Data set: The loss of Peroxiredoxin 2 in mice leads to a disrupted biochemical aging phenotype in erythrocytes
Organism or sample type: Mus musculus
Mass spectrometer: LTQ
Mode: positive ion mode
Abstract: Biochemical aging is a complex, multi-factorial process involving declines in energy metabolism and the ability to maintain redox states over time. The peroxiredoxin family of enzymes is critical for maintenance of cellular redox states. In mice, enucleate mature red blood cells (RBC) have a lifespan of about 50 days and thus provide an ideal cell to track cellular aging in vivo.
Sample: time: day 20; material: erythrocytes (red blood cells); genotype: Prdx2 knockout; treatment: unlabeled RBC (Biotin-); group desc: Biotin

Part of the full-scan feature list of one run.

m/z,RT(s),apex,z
554.2,327,7.0e4,-
486.2,327,6.9e4,-
771.7,327,6.0e4,-
815.6,327,5.6e4,-
379.3,327,5.4e4,-
654.9,327,5.4e4,-
637.3,327,5.1e4,-
491.4,327,4.3e4,-
312.3,327,3.8e4,-
817.9,327,3.3e4,-
753.3,327,3.1e4,-
228.2,327,2.6e4,-
617.4,327,1.5e4,-
727.5,328,6.9e4,-
728.6,328,5.3e4,-
720.1,328,5.1e4,-
612.0,328,4.3e4,-
490.3,328,4.0e4,-
600.3,328,4.0e4,-
505.4,328,4.0e4,-
725.4,328,3.9e4,-
837.0,328,3.8e4,-
749.3,328,3.4e4,-
801.8,328,3.4e4,-
495.4,328,3.2e4,-
731.9,328,3.1e4,-
718.8,328,3.1e4,-
819.8,328,3.1e4,-
188.1,328,2.8e4,-
808.3,328,2.4e4,-
847.4,328,2.0e4,-
550.3,328,7.8e4,-
319.2,328,6.2e4,-
725.9,328,4.0e4,-
517.4,328,3.9e4,-
779.3,328,3.3e4,-
670.8,328,3.2e4,-
795.5,328,3.1e4,-
284.2,328,3.1e4,-
350.3,328,2.8e4,-
702.3,328,2.7e4,-
573.6,328,2.6e4,-
867.3,328,2.4e4,-
116.1,328,1.5e4,-
667.7,328,1.5e4,-
435.4,328,8.2e4,-
831.7,328,7.8e4,1
830.5,328,7.4e4,-
409.2,328,5.9e4,-
630.2,328,5.1e4,-
726.5,328,5.0e4,-
716.4,328,5.0e4,-
443.5,328,4.7e4,-
499.4,328,4.6e4,-
724.8,328,4.5e4,-
903.6,328,4.4e4,-
821.9,328,4.3e4,-
718.5,328,4.2e4,1
703.2,328,4.2e4,-
740.2,328,4.2e4,-
310.2,328,3.4e4,-
638.3,328,3.2e4,-
474.1,328,2.9e4,-
626.3,328,2.8e4,-
774.9,328,2.3e4,-
882.3,328,1.9e4,-
371.2,329,9.1e4,-
521.4,329,6.9e4,-
850.6,329,6.5e4,-
851.7,329,6.4e4,1
326.2,329,5.8e4,-
468.2,329,5.6e4,-
489.3,329,5.4e4,-
321.2,329,5.2e4,-
578.4,329,5.1e4,1
834.4,329,4.4e4,-
717.4,329,4.2e4,-
672.3,329,4.2e4,-
406.4,329,3.3e4,-
624.4,329,3.2e4,-
514.5,329,1.7e4,-
101.2,329,8.1e4,-
407.4,329,6.7e4,-
185.2,329,6.4e4,-
365.2,329,6.4e4,-
680.5,329,6.1e4,-
741.0,329,5.5e4,-
739.8,329,4.9e4,-
511.2,329,4.4e4,-
780.8,329,3.8e4,-
289.2,329,2.3e4,-
572.6,329,2.1e4,-
160.3,329,3.3e4,-
788.5,329,2.7e4,-
646.4,329,2.7e4,-
874.5,329,2.6e4,-
614.7,329,2.0e4,-
500.2,330,7.2e4,-
772.5,330,6.1e4,-
647.0,330,4.4e4,-
